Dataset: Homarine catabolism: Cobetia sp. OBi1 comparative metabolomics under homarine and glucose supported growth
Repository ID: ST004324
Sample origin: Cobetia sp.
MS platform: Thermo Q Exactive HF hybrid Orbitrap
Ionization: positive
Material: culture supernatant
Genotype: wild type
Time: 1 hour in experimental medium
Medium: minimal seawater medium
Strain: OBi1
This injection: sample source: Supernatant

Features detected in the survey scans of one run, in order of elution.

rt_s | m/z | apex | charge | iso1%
966 | 402.884 | 1.7e4 | - | -
968 | 196.108 | 1.3e5 | - | -
968 | 124.042 | 1.0e5 | - | -
968 | 143.082 | 4.9e4 | - | -
968 | 239.923 | 1.7e4 | - | -
969 | 216.095 | 2.4e4 | - | -
969 | 151.097 | 1.8e4 | - | -
970 | 75.101 | 1.2e5 | - | -
970 | 100.051 | 2.0e4 | - | -
973 | 84.064 | 1.4e5 | - | -
974 | 95.044 | 1.8e4 | - | -
978 | 125.038 | 1.1e5 | - | -
979 | 227.371 | 1.6e4 | - | -
980 | 84.064 | 1.3e5 | - | -
980 | 75.101 | 1.2e5 | - | -
980 | 376.141 | 1.8e4 | - | -
983 | 101.116 | 1.8e4 | - | -
984 | 181.998 | 3.8e4 | - | -
984 | 211.011 | 1.9e4 | - | -
987 | 399.892 | 1.6e4 | - | -
988 | 125.038 | 1.3e5 | - | -
988 | 180.982 | 7.9e4 | - | -
988 | 165.991 | 3.7e4 | - | -
988 | 218.896 | 1.6e4 | - | -
989 | 323.057 | 1.7e4 | - | -
989 | 183.993 | 1.6e4 | - | -
989 | 140.107 | 1.6e4 | - | -
990 | 208.021 | 2.6e4 | - | -
990 | 211.170 | 1.6e4 | - | -
990 | 106.066 | 1.6e4 | - | -
991 | 284.971 | 2.4e4 | - | -
991 | 140.144 | 1.7e4 | - | -
992 | 101.072 | 9.8e4 | - | -
992 | 85.052 | 2.4e4 | - | -
992 | 126.078 | 1.6e4 | - | -
992 | 143.981 | 1.6e4 | - | -
993 | 196.013 | 2.6e4 | - | -
993 | 194.006 | 2.0e4 | - | -
993 | 97.052 | 1.7e4 | - | -
994 | 75.101 | 1.3e5 | - | -
994 | 194.998 | 9.7e4 | - | -
994 | 136.076 | 1.9e4 | - | -
994 | 98.985 | 1.9e4 | - | -
994 | 70.041 | 1.7e4 | - | -
995 | 164.971 | 7.8e4 | - | -
995 | 181.015 | 7.3e4 | - | -
995 | 290.975 | 6.0e4 | - | -
995 | 169.002 | 5.4e4 | - | -
995 | 306.953 | 4.2e4 | - | -
995 | 202.964 | 3.9e4 | - | -
995 | 210.029 | 2.6e4 | - | -
995 | 345.888 | 2.1e4 | - | -
995 | 289.941 | 1.7e4 | - | -
996 | 398.041 | 1.7e4 | - | -
997 | 86.061 | 9.8e4 | - | -
997 | 170.998 | 2.4e4 | - | -
998 | 325.998 | 2.2e4 | - | -
999 | 200.969 | 7.9e4 | - | -
999 | 183.010 | 3.1e4 | - | -
999 | 268.993 | 3.5e4 | - | -
999 | 224.909 | 2.4e4 | - | -
1000 | 84.064 | 1.2e5 | - | -
1000 | 141.984 | 7.4e4 | - | -
1001 | 222.951 | 4.3e4 | - | -
1002 | 209.013 | 1.1e5 | - | -
1002 | 133.098 | 2.5e4 | - | -
1002 | 347.980 | 2.0e4 | - | -
1002 | 151.087 | 1.7e4 | - | -
1003 | 214.984 | 1.2e5 | - | -
1003 | 186.953 | 1.1e5 | - | -
1003 | 230.917 | 5.4e4 | - | -
1003 | 152.092 | 2.5e4 | - | -
1003 | 346.983 | 1.7e4 | - | -
1003 | 330.968 | 1.7e4 | - | -
1004 | 292.971 | 2.6e4 | - | -
1004 | 335.978 | 2.0e4 | - | -
1005 | 183.018 | 2.4e4 | - | -
1005 | 308.948 | 1.9e4 | - | -
1005 | 227.212 | 1.7e4 | - | -
1005 | 126.055 | 1.6e4 | - | -
1006 | 208.935 | 1.0e5 | - | -
1006 | 188.948 | 4.7e4 | - | -
1006 | 136.950 | 4.1e4 | - | -
1006 | 166.966 | 3.6e4 | - | -
1006 | 271.943 | 1.8e4 | - | -
1008 | 216.980 | 4.7e4 | - | -
1008 | 210.930 | 4.4e4 | - | -
1008 | 224.946 | 2.5e4 | - | -
1009 | 196.995 | 1.6e4 | - | -
1010 | 84.064 | 1.2e5 | - | -
1010 | 232.912 | 2.1e4 | - | -
1013 | 71.061 | 1.2e5 | - | -
1013 | 84.064 | 1.2e5 | - | -
1016 | 101.072 | 1.0e5 | - | -
1017 | 73.077 | 1.2e5 | - | -
1019 | 164.128 | 2.2e4 | - | -
1020 | 86.061 | 1.1e5 | - | -
1020 | 178.903 | 1.8e4 | - | -
1022 | 240.957 | 1.8e4 | - | -
1022 | 199.006 | 1.7e4 | - | -
